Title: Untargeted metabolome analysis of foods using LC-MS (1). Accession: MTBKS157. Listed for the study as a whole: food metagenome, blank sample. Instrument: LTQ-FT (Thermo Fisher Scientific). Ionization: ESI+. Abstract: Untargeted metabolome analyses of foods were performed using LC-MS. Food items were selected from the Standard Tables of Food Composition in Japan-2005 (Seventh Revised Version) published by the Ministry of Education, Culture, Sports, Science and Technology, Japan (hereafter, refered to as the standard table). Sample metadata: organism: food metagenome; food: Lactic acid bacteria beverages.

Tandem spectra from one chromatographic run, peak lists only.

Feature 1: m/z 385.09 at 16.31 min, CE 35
m/z 366.9590 (I=1000) m/z 349.1459 (I=343) m/z 336.9504 (I=66) m/z 331.0155 (I=34) m/z 325.0897 (I=590) m/z 319.1121 (I=35) m/z 307.0099 (I=112) m/z 294.9739 (I=654)
m/z 294.3434 (I=52) m/z 276.9679 (I=290) m/z 265.0870 (I=39) m/z 259.0278 (I=107)

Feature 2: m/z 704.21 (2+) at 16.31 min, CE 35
m/z 686.5379 (I=47) m/z 533.0081 (I=1000) m/z 371.8608 (I=38) m/z 362.1643 (I=215) m/z 288.5359 (I=31)

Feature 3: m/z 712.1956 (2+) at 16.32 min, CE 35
m/z 739.0696 (I=209) m/z 577.0972 (I=40) m/z 541.7607 (I=50) m/z 540.9293 (I=1000) m/z 370.2892 (I=125) m/z 369.6129 (I=73) m/z 237.4521 (I=39)

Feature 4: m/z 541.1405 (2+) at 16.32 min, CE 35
m/z 739.1368 (I=1000) m/z 738.4879 (I=87) m/z 577.0710 (I=267) m/z 516.9405 (I=54) m/z 504.8378 (I=50) m/z 486.6299 (I=52) m/z 451.1924 (I=252) m/z 397.0629 (I=37)
m/z 370.0968 (I=997) m/z 368.9498 (I=41) m/z 361.1544 (I=33) m/z 343.0449 (I=36) m/z 336.5643 (I=32) m/z 324.9175 (I=114) m/z 289.0916 (I=154) m/z 279.9941 (I=43)

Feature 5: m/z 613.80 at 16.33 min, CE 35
m/z 582.1849 (I=48) m/z 546.5607 (I=34) m/z 539.3575 (I=33) m/z 523.2952 (I=86) m/z 493.1191 (I=30) m/z 443.1559 (I=1000) m/z 433.0201 (I=47) m/z 414.2130 (I=52)
m/z 385.8935 (I=33) m/z 362.0868 (I=107)

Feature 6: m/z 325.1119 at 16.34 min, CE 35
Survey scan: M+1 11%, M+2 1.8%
m/z 308.2740 (I=184) m/z 290.0336 (I=236) m/z 271.9648 (I=90) m/z 270.2489 (I=167) m/z 269.1784 (I=1000) m/z 268.1039 (I=214) m/z 254.1435 (I=48) m/z 247.9023 (I=47)

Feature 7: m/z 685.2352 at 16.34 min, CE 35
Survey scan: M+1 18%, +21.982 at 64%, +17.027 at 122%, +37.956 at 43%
m/z 675.8810 (I=502) m/z 667.9753 (I=353) m/z 666.9959 (I=868) m/z 666.1373 (I=232) m/z 649.3000 (I=376) m/z 624.1248 (I=468) m/z 604.2692 (I=420) m/z 595.9837 (I=465)
m/z 594.5165 (I=554) m/z 557.6053 (I=549) m/z 525.5798 (I=231) m/z 523.2629 (I=384) m/z 468.1130 (I=814) m/z 442.2259 (I=507) m/z 438.1340 (I=272) m/z 437.1600 (I=260)
m/z 342.9783 (I=1000) m/z 324.8275 (I=403)

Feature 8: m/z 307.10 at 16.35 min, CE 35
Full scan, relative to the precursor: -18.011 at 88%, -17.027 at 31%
m/z 289.0248 (I=1000) m/z 278.7660 (I=65) m/z 277.2194 (I=46) m/z 271.0511 (I=266) m/z 265.0498 (I=39) m/z 260.9916 (I=155) m/z 259.0672 (I=86) m/z 253.0786 (I=77)
m/z 247.0112 (I=99) m/z 243.0036 (I=145) m/z 241.0480 (I=69) m/z 229.0783 (I=115) m/z 225.1449 (I=33) m/z 222.9644 (I=38) m/z 219.1306 (I=54) m/z 162.9616 (I=61)
m/z 144.8713 (I=49) m/z 127.0126 (I=43)

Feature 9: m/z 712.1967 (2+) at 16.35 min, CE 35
m/z 739.1860 (I=390) m/z 541.9398 (I=67) m/z 541.0538 (I=1000) m/z 370.0569 (I=413) m/z 361.0676 (I=86) m/z 275.2141 (I=64)

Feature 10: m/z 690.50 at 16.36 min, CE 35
m/z 672.8939 (I=1000) m/z 631.5078 (I=147) m/z 618.6172 (I=985) m/z 601.4164 (I=71) m/z 577.3760 (I=77) m/z 574.4431 (I=65) m/z 540.3519 (I=237) m/z 528.6537 (I=441)
m/z 527.2884 (I=103) m/z 492.5030 (I=250) m/z 482.1901 (I=90) m/z 458.8687 (I=115) m/z 438.2401 (I=265) m/z 429.0901 (I=443) m/z 348.0015 (I=79)

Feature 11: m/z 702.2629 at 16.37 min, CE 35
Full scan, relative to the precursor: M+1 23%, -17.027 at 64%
m/z 684.2380 (I=88) m/z 620.4468 (I=1000) m/z 611.6891 (I=689) m/z 537.4711 (I=313) m/z 521.9942 (I=142) m/z 516.1262 (I=544) m/z 486.2670 (I=552) m/z 324.8019 (I=385)
m/z 196.1264 (I=241)

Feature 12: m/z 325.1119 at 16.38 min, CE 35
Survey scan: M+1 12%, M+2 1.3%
m/z 308.2476 (I=381) m/z 289.8464 (I=981) m/z 272.0372 (I=215) m/z 270.3005 (I=89) m/z 269.1424 (I=1000) m/z 266.2202 (I=43) m/z 259.8324 (I=196) m/z 248.0167 (I=68)
m/z 241.9434 (I=39) m/z 230.0011 (I=82) m/z 226.0094 (I=32) m/z 217.9245 (I=41) m/z 211.9893 (I=42) m/z 209.2562 (I=49) m/z 163.8815 (I=170) m/z 162.8435 (I=123)
m/z 145.9856 (I=79) m/z 127.0096 (I=45)

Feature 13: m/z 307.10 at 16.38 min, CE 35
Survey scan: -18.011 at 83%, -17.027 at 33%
m/z 288.9853 (I=1000) m/z 279.2048 (I=75) m/z 271.0330 (I=265) m/z 265.0683 (I=44) m/z 261.0057 (I=200) m/z 259.1433 (I=37) m/z 253.1414 (I=43) m/z 247.1615 (I=53)
m/z 243.0582 (I=73) m/z 241.0763 (I=51) m/z 229.0554 (I=35) m/z 216.9972 (I=44) m/z 199.0309 (I=31) m/z 181.0230 (I=33) m/z 162.8458 (I=60) m/z 144.8803 (I=34)
m/z 126.8788 (I=32)

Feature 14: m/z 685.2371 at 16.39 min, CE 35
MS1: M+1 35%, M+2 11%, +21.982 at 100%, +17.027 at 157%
m/z 666.8182 (I=687) m/z 665.8777 (I=371) m/z 655.6610 (I=98) m/z 649.4150 (I=536) m/z 646.9636 (I=121) m/z 621.2068 (I=117) m/z 603.5071 (I=243) m/z 595.4031 (I=239)
m/z 540.3887 (I=286) m/z 514.1840 (I=341) m/z 502.6979 (I=182) m/z 491.0308 (I=164) m/z 488.2344 (I=127) m/z 468.5257 (I=515) m/z 450.4091 (I=483) m/z 438.3690 (I=432)
m/z 343.0137 (I=1000) m/z 342.3404 (I=223)

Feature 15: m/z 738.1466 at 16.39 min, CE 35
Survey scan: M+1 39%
m/z 721.1487 (I=226) m/z 720.1257 (I=453) m/z 679.0642 (I=248) m/z 619.0560 (I=1000) m/z 577.1622 (I=708) m/z 576.4918 (I=161) m/z 558.9277 (I=463) m/z 518.0139 (I=145)
m/z 516.8022 (I=667) m/z 486.9409 (I=352) m/z 486.2762 (I=359) m/z 477.4941 (I=300) m/z 468.8564 (I=197) m/z 457.2584 (I=351) m/z 456.5573 (I=616) m/z 397.1033 (I=917)
m/z 336.8074 (I=152) m/z 276.7230 (I=135)

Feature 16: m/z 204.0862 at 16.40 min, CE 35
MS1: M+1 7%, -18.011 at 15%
m/z 187.0234 (I=50) m/z 186.0026 (I=576) m/z 167.9979 (I=1000) m/z 162.1990 (I=43) m/z 155.9707 (I=200) m/z 150.0237 (I=52) m/z 145.0088 (I=134) m/z 143.9862 (I=515)
m/z 138.0701 (I=207) m/z 126.9281 (I=73) m/z 125.9571 (I=377) m/z 113.9754 (I=567) m/z 96.9868 (I=36) m/z 95.9597 (I=146) m/z 83.9218 (I=58)

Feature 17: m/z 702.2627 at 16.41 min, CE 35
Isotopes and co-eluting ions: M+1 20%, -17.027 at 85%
m/z 656.2648 (I=616) m/z 540.2853 (I=1000) m/z 522.1918 (I=71) m/z 346.4143 (I=305) m/z 236.9307 (I=89)

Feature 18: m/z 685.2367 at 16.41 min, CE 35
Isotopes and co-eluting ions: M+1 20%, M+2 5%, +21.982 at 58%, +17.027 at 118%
m/z 666.2632 (I=1000) m/z 649.0272 (I=398) m/z 604.2299 (I=446) m/z 595.8555 (I=410) m/z 585.6968 (I=95) m/z 541.3723 (I=126) m/z 534.6369 (I=87) m/z 523.6550 (I=83)
m/z 514.8576 (I=81) m/z 514.2522 (I=112) m/z 488.0823 (I=210) m/z 487.0277 (I=635) m/z 486.2022 (I=65) m/z 468.2427 (I=44) m/z 438.1312 (I=91) m/z 429.1848 (I=92)
m/z 351.0295 (I=94) m/z 343.2700 (I=88)

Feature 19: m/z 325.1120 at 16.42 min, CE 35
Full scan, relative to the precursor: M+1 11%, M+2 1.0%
m/z 308.1347 (I=168) m/z 289.9515 (I=137) m/z 272.0408 (I=66) m/z 270.1805 (I=129) m/z 269.1599 (I=1000) m/z 268.1610 (I=274) m/z 259.8144 (I=36) m/z 253.8893 (I=45)

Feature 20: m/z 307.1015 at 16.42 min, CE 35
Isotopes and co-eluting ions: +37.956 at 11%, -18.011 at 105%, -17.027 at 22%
m/z 289.0135 (I=1000) m/z 277.0511 (I=37) m/z 270.9990 (I=246) m/z 260.9502 (I=120) m/z 253.0750 (I=58) m/z 246.9366 (I=76) m/z 243.1322 (I=51) m/z 240.8981 (I=62)
m/z 229.1404 (I=58) m/z 216.9905 (I=53) m/z 163.0296 (I=62) m/z 144.8148 (I=87) m/z 126.8882 (I=36) m/z 117.0193 (I=44)

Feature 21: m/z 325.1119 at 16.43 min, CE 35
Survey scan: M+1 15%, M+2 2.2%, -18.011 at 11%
m/z 307.1190 (I=329) m/z 288.8394 (I=1000) m/z 271.0370 (I=219) m/z 269.2435 (I=90) m/z 268.1711 (I=113) m/z 258.8437 (I=213) m/z 252.9650 (I=58) m/z 246.9896 (I=64)
m/z 240.8805 (I=81) m/z 229.0330 (I=62) m/z 216.9212 (I=57) m/z 162.9091 (I=203) m/z 144.8390 (I=87) m/z 126.9499 (I=67)

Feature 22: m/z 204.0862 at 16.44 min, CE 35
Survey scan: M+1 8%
m/z 186.9782 (I=95) m/z 186.0020 (I=521) m/z 167.9191 (I=1000) m/z 162.0054 (I=50) m/z 156.0040 (I=194) m/z 149.9929 (I=68) m/z 145.0376 (I=144) m/z 143.9241 (I=510)
m/z 138.0114 (I=236) m/z 126.9404 (I=81) m/z 125.9270 (I=368) m/z 113.9334 (I=523) m/z 95.8751 (I=124) m/z 84.9478 (I=33) m/z 83.9650 (I=53)

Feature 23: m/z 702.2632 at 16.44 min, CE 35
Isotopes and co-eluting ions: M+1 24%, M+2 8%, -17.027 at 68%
m/z 660.8710 (I=385) m/z 652.2059 (I=304) m/z 538.1307 (I=158) m/z 531.2205 (I=723) m/z 530.4023 (I=1000) m/z 360.1055 (I=378)

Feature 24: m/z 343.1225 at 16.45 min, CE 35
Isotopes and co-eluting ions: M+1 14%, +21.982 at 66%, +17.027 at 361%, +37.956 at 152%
m/z 325.9363 (I=65) m/z 324.9384 (I=1000) m/z 315.1265 (I=52) m/z 306.9624 (I=33) m/z 288.9442 (I=74) m/z 283.1802 (I=54) m/z 271.2689 (I=45) m/z 265.2490 (I=34)
m/z 223.1724 (I=33) m/z 162.8706 (I=55)

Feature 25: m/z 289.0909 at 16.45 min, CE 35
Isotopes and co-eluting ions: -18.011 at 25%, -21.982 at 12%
m/z 280.0101 (I=426) m/z 271.1171 (I=1000) m/z 261.0103 (I=59) m/z 253.0803 (I=230) m/z 243.0745 (I=148) m/z 241.1070 (I=59) m/z 235.2367 (I=44) m/z 229.2217 (I=73)
m/z 225.1107 (I=60) m/z 211.0334 (I=67) m/z 208.0829 (I=120) m/z 200.0940 (I=40) m/z 199.0584 (I=118) m/z 187.1828 (I=37) m/z 169.0340 (I=39) m/z 162.8320 (I=53)
m/z 144.8874 (I=98) m/z 126.8778 (I=128)

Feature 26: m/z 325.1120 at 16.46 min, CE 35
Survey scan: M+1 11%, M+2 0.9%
m/z 307.0365 (I=254) m/z 288.8426 (I=1000) m/z 271.0591 (I=232) m/z 269.1838 (I=91) m/z 268.1679 (I=130) m/z 258.8757 (I=168) m/z 253.0369 (I=53) m/z 246.9997 (I=52)
m/z 241.0033 (I=72) m/z 229.0861 (I=71) m/z 162.9204 (I=205) m/z 144.9148 (I=84) m/z 135.0894 (I=39) m/z 127.0133 (I=53)

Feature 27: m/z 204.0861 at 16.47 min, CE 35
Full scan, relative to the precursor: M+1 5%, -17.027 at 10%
m/z 187.1136 (I=72) m/z 186.1229 (I=471) m/z 168.0099 (I=1000) m/z 162.1173 (I=49) m/z 156.0448 (I=190) m/z 149.9170 (I=61) m/z 145.0027 (I=166) m/z 143.9257 (I=527)
m/z 137.9342 (I=225) m/z 127.0450 (I=80) m/z 125.9593 (I=370) m/z 114.0078 (I=596) m/z 97.0485 (I=31) m/z 95.9767 (I=115) m/z 83.9889 (I=71)

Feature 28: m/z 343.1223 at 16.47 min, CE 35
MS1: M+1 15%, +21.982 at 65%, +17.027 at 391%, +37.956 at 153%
m/z 327.3018 (I=38) m/z 326.0276 (I=79) m/z 325.1173 (I=1000) m/z 313.0613 (I=45) m/z 306.9801 (I=167) m/z 297.2095 (I=85) m/z 288.8658 (I=76) m/z 282.9810 (I=109)
m/z 253.1075 (I=38)

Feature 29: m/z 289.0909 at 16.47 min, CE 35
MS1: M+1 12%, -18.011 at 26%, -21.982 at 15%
m/z 280.0229 (I=481) m/z 271.0926 (I=1000) m/z 270.1803 (I=48) m/z 260.8465 (I=74) m/z 259.0791 (I=57) m/z 253.0693 (I=209) m/z 243.0784 (I=141) m/z 240.9794 (I=56)
m/z 229.1004 (I=94) m/z 225.0491 (I=51) m/z 211.1215 (I=46) m/z 208.0872 (I=90) m/z 200.1970 (I=36) m/z 199.0113 (I=94) m/z 162.8221 (I=57) m/z 144.9307 (I=107)
m/z 126.9912 (I=108) m/z 116.9503 (I=40)

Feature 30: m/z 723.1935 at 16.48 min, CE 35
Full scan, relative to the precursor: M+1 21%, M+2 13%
m/z 705.3301 (I=1000) m/z 574.8216 (I=298) m/z 440.8519 (I=779) m/z 431.2805 (I=408) m/z 381.1011 (I=721) m/z 329.1662 (I=284)

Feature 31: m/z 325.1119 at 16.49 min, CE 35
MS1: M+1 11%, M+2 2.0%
m/z 307.0038 (I=325) m/z 288.8796 (I=1000) m/z 270.9504 (I=271) m/z 269.2728 (I=141) m/z 268.1354 (I=325) m/z 258.9517 (I=162) m/z 258.1892 (I=36) m/z 253.0348 (I=74)
m/z 246.9147 (I=46) m/z 240.8814 (I=72) m/z 229.0885 (I=55) m/z 162.8943 (I=162) m/z 144.9468 (I=86) m/z 134.9726 (I=38) m/z 126.9689 (I=62)

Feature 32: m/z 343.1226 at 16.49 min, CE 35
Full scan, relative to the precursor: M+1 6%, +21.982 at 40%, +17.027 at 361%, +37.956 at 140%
m/z 326.0345 (I=73) m/z 324.9959 (I=1000) m/z 324.2932 (I=102) m/z 315.1900 (I=37) m/z 307.0049 (I=111) m/z 301.0105 (I=35) m/z 297.2001 (I=91) m/z 295.0805 (I=39)
m/z 288.9635 (I=83) m/z 283.1659 (I=67) m/z 271.1524 (I=73) m/z 259.3038 (I=63) m/z 257.0258 (I=37) m/z 241.1782 (I=36) m/z 180.8646 (I=34) m/z 162.8936 (I=70)

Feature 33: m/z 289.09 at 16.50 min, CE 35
m/z 279.9856 (I=698) m/z 270.9472 (I=1000) m/z 261.0741 (I=108) m/z 259.0276 (I=56) m/z 253.0815 (I=269) m/z 243.0940 (I=90) m/z 241.0858 (I=41) m/z 235.1893 (I=35)
m/z 229.0916 (I=111) m/z 225.0946 (I=55) m/z 222.9673 (I=90) m/z 210.9903 (I=119) m/z 208.0917 (I=181) m/z 199.0175 (I=220) m/z 180.9457 (I=62) m/z 168.9936 (I=30)
m/z 162.8554 (I=86) m/z 126.9815 (I=132)

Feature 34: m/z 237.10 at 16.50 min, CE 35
m/z 219.0054 (I=1000) m/z 209.0024 (I=119) m/z 201.0159 (I=134) m/z 195.0233 (I=58) m/z 193.0902 (I=55) m/z 190.9739 (I=253) m/z 176.9669 (I=114) m/z 173.0490 (I=49)
m/z 165.0808 (I=35) m/z 162.9990 (I=51) m/z 153.0637 (I=37)

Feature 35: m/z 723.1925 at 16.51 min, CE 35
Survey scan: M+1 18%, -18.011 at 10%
m/z 705.3913 (I=989) m/z 662.2598 (I=1000) m/z 452.9086 (I=516)

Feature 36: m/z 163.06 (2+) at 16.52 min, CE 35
m/z 144.8266 (I=1000) m/z 134.8588 (I=311) m/z 126.9326 (I=82) m/z 116.8731 (I=827) m/z 114.8321 (I=106) m/z 102.8841 (I=69) m/z 96.9363 (I=51)

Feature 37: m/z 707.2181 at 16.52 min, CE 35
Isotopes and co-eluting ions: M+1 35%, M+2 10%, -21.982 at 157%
m/z 535.9669 (I=31) m/z 365.2215 (I=1000)

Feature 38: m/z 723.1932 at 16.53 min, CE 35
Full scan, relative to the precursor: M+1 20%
m/z 705.3817 (I=495) m/z 687.2498 (I=1000) m/z 622.9598 (I=423) m/z 597.4618 (I=309) m/z 381.3007 (I=487)

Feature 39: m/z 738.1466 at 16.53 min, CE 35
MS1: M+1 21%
m/z 720.4408 (I=437) m/z 702.4388 (I=65) m/z 678.8957 (I=182) m/z 648.2487 (I=174) m/z 605.0149 (I=104) m/z 576.1565 (I=210) m/z 567.1378 (I=83) m/z 558.1801 (I=536)
m/z 540.1863 (I=354) m/z 515.9144 (I=101) m/z 499.3528 (I=72) m/z 486.2201 (I=155) m/z 456.2164 (I=1000) m/z 438.0842 (I=198) m/z 425.7878 (I=148) m/z 395.9617 (I=192)
m/z 331.0722 (I=55) m/z 305.9865 (I=113)

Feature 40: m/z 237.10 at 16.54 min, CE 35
m/z 219.1293 (I=1000) m/z 209.1247 (I=210) m/z 207.0183 (I=34) m/z 201.0253 (I=149) m/z 195.1063 (I=93) m/z 193.0600 (I=115) m/z 191.0100 (I=261) m/z 183.0321 (I=31)
m/z 181.0684 (I=36) m/z 179.0920 (I=46) m/z 177.0862 (I=180) m/z 175.1409 (I=35) m/z 163.0361 (I=72) m/z 148.9956 (I=57) m/z 133.0630 (I=32)

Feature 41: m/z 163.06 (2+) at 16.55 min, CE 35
m/z 144.8795 (I=1000) m/z 134.8902 (I=357) m/z 126.9158 (I=131) m/z 116.9198 (I=960) m/z 114.8991 (I=94) m/z 102.8757 (I=66) m/z 96.9720 (I=48) m/z 84.8743 (I=37)

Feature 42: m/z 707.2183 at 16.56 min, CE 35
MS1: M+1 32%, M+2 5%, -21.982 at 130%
m/z 535.6959 (I=50) m/z 535.0789 (I=32) m/z 365.1790 (I=1000)

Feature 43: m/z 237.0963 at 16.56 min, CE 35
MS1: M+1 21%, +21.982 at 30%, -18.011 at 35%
m/z 219.0221 (I=1000) m/z 209.0171 (I=133) m/z 207.1189 (I=53) m/z 201.0295 (I=150) m/z 195.0228 (I=121) m/z 192.9858 (I=33) m/z 191.0839 (I=165) m/z 183.1056 (I=43)
m/z 177.0387 (I=155) m/z 173.0738 (I=52) m/z 165.0370 (I=36) m/z 163.0289 (I=54) m/z 135.1036 (I=35)

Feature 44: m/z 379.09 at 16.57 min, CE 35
m/z 369.9984 (I=31) m/z 361.2392 (I=59) m/z 289.0582 (I=1000)

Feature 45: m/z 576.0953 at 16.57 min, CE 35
m/z 557.9511 (I=303) m/z 540.4965 (I=39) m/z 539.4062 (I=70) m/z 516.5420 (I=98) m/z 513.5948 (I=46) m/z 495.4840 (I=37) m/z 486.0186 (I=1000) m/z 455.9667 (I=633)
m/z 438.1680 (I=32) m/z 427.9680 (I=44) m/z 414.1111 (I=310) m/z 404.2932 (I=148) m/z 396.0520 (I=451) m/z 357.2762 (I=68) m/z 323.9915 (I=110) m/z 306.1080 (I=122)
m/z 294.0768 (I=246) m/z 276.2247 (I=77)

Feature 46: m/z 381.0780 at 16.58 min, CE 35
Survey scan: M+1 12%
m/z 371.4044 (I=99) m/z 363.1024 (I=378) m/z 362.2628 (I=152) m/z 352.1090 (I=36) m/z 345.3730 (I=58) m/z 333.1804 (I=44) m/z 330.9650 (I=105) m/z 316.6581 (I=54)
m/z 311.8192 (I=79) m/z 299.8532 (I=49) m/z 291.1771 (I=320) m/z 290.3336 (I=1000) m/z 267.1356 (I=73) m/z 241.0742 (I=81) m/z 238.1997 (I=33) m/z 218.9463 (I=507)
m/z 200.8788 (I=194) m/z 197.1124 (I=46)

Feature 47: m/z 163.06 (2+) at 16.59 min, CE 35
m/z 144.8997 (I=1000) m/z 134.7839 (I=357) m/z 126.8945 (I=104) m/z 116.9069 (I=873) m/z 114.9121 (I=99) m/z 102.8304 (I=76) m/z 96.9485 (I=65) m/z 84.9021 (I=31)

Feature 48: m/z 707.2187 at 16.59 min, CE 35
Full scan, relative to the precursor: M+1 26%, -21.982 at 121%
m/z 535.7505 (I=42) m/z 535.0521 (I=71) m/z 365.1553 (I=1000)

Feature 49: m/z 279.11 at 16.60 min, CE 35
m/z 261.0138 (I=1000) m/z 251.0634 (I=144) m/z 249.2197 (I=62) m/z 243.1103 (I=292) m/z 233.0519 (I=255) m/z 231.1057 (I=60) m/z 224.8340 (I=69) m/z 219.0981 (I=158)
m/z 217.1055 (I=58) m/z 215.0399 (I=100) m/z 205.0045 (I=78) m/z 201.0440 (I=43) m/z 189.0677 (I=34) m/z 164.9621 (I=69)

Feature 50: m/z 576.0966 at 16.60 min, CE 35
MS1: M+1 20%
m/z 558.0096 (I=342) m/z 557.2117 (I=161) m/z 540.1802 (I=62) m/z 529.7311 (I=116) m/z 516.0510 (I=245) m/z 486.1868 (I=1000) m/z 485.5728 (I=345) m/z 456.1720 (I=629)
m/z 443.4188 (I=83) m/z 429.1966 (I=44) m/z 413.9143 (I=994) m/z 404.8812 (I=64) m/z 396.0064 (I=685) m/z 395.1635 (I=223) m/z 360.3772 (I=52) m/z 329.9539 (I=35)

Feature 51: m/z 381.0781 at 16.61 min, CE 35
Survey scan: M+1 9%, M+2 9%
m/z 371.7509 (I=213) m/z 363.1624 (I=1000) m/z 362.1306 (I=120) m/z 349.2621 (I=91) m/z 345.2690 (I=169) m/z 344.0649 (I=190) m/z 336.3205 (I=112) m/z 321.0215 (I=153)
m/z 313.2578 (I=148) m/z 311.3396 (I=240) m/z 306.0253 (I=101) m/z 291.2086 (I=751) m/z 290.2941 (I=870) m/z 285.1204 (I=85) m/z 263.1249 (I=94) m/z 219.0920 (I=717)
m/z 201.0676 (I=342) m/z 195.0377 (I=93)

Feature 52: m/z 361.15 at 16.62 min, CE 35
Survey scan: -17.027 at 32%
m/z 344.0465 (I=491) m/z 343.1353 (I=698) m/z 331.0530 (I=35) m/z 325.8326 (I=1000) m/z 324.7787 (I=353) m/z 319.3806 (I=33) m/z 315.3020 (I=34) m/z 307.0752 (I=43)
m/z 300.9239 (I=57) m/z 288.8603 (I=44) m/z 280.1125 (I=44) m/z 270.9225 (I=67) m/z 259.0779 (I=41) m/z 241.0831 (I=32) m/z 180.0711 (I=55) m/z 146.1064 (I=51)

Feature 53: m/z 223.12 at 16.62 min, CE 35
m/z 204.9347 (I=1000) m/z 195.0747 (I=110) m/z 193.0474 (I=40) m/z 187.0172 (I=185) m/z 181.0970 (I=47) m/z 179.0444 (I=53) m/z 176.9074 (I=499) m/z 168.9363 (I=58)
m/z 163.0220 (I=108) m/z 158.8308 (I=50) m/z 156.8166 (I=70) m/z 96.9567 (I=38)

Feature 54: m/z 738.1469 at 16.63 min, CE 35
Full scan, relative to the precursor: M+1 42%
m/z 720.4250 (I=200) m/z 702.3000 (I=99) m/z 688.3846 (I=172) m/z 601.3501 (I=289) m/z 576.0432 (I=726) m/z 566.7084 (I=83) m/z 557.9536 (I=285) m/z 517.0271 (I=262)
m/z 486.0984 (I=1000) m/z 456.0689 (I=555) m/z 437.8123 (I=156) m/z 414.0687 (I=78) m/z 396.1578 (I=488) m/z 306.1628 (I=246) m/z 301.7646 (I=190)

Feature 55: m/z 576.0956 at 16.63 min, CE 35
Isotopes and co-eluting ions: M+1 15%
m/z 557.9111 (I=685) m/z 539.2148 (I=90) m/z 516.1280 (I=166) m/z 504.1688 (I=116) m/z 486.1035 (I=1000) m/z 484.8511 (I=107) m/z 468.5172 (I=95) m/z 456.1111 (I=519)
m/z 434.4256 (I=102) m/z 429.2468 (I=102) m/z 413.9783 (I=131) m/z 404.2781 (I=61) m/z 396.1375 (I=628) m/z 395.2507 (I=125) m/z 378.0692 (I=84) m/z 374.9935 (I=64)
m/z 324.0630 (I=169) m/z 294.0254 (I=87)

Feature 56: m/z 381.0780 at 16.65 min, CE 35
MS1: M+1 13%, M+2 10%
m/z 363.1380 (I=1000) m/z 362.2373 (I=376) m/z 358.1187 (I=105) m/z 353.0175 (I=63) m/z 345.1440 (I=582) m/z 342.9435 (I=128) m/z 337.0003 (I=274) m/z 326.8464 (I=149)
m/z 321.2293 (I=274) m/z 303.1736 (I=108) m/z 291.2527 (I=551) m/z 270.1372 (I=78) m/z 247.1459 (I=58) m/z 218.9664 (I=813) m/z 201.0036 (I=575) m/z 195.0919 (I=246)
m/z 151.0876 (I=56) m/z 125.0117 (I=45)

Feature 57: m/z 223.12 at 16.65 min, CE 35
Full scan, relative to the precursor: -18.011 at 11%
m/z 207.1050 (I=35) m/z 204.9766 (I=1000) m/z 195.0324 (I=142) m/z 193.0459 (I=51) m/z 186.9919 (I=276) m/z 180.9889 (I=78) m/z 179.0721 (I=42) m/z 177.0319 (I=423)
m/z 168.8179 (I=50) m/z 163.0856 (I=88) m/z 159.0736 (I=71) m/z 157.0319 (I=47) m/z 149.0064 (I=33)

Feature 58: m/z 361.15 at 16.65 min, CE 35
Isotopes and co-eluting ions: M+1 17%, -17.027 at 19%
m/z 352.2237 (I=63) m/z 344.0735 (I=263) m/z 343.1455 (I=1000) m/z 331.2325 (I=44) m/z 326.0612 (I=657) m/z 325.3047 (I=367) m/z 315.2013 (I=79) m/z 301.1226 (I=46)
m/z 295.1594 (I=54) m/z 291.3333 (I=37) m/z 289.9471 (I=80) m/z 281.2634 (I=45) m/z 280.3236 (I=52) m/z 271.0444 (I=75) m/z 259.2821 (I=32) m/z 216.9717 (I=32)
m/z 200.1501 (I=51) m/z 163.0340 (I=39)

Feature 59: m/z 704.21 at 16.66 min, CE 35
m/z 533.2076 (I=1000) m/z 434.0897 (I=82) m/z 362.2147 (I=333)

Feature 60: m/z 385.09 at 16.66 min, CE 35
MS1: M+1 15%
m/z 367.2010 (I=1000) m/z 349.0818 (I=474) m/z 336.9536 (I=42) m/z 330.9670 (I=68) m/z 327.8306 (I=52) m/z 325.1183 (I=485) m/z 318.7856 (I=109) m/z 309.7723 (I=49)
m/z 306.8152 (I=99) m/z 300.9126 (I=36) m/z 294.8690 (I=718) m/z 289.1312 (I=75) m/z 276.9880 (I=299) m/z 264.9196 (I=59) m/z 259.0657 (I=80) m/z 251.1469 (I=36)
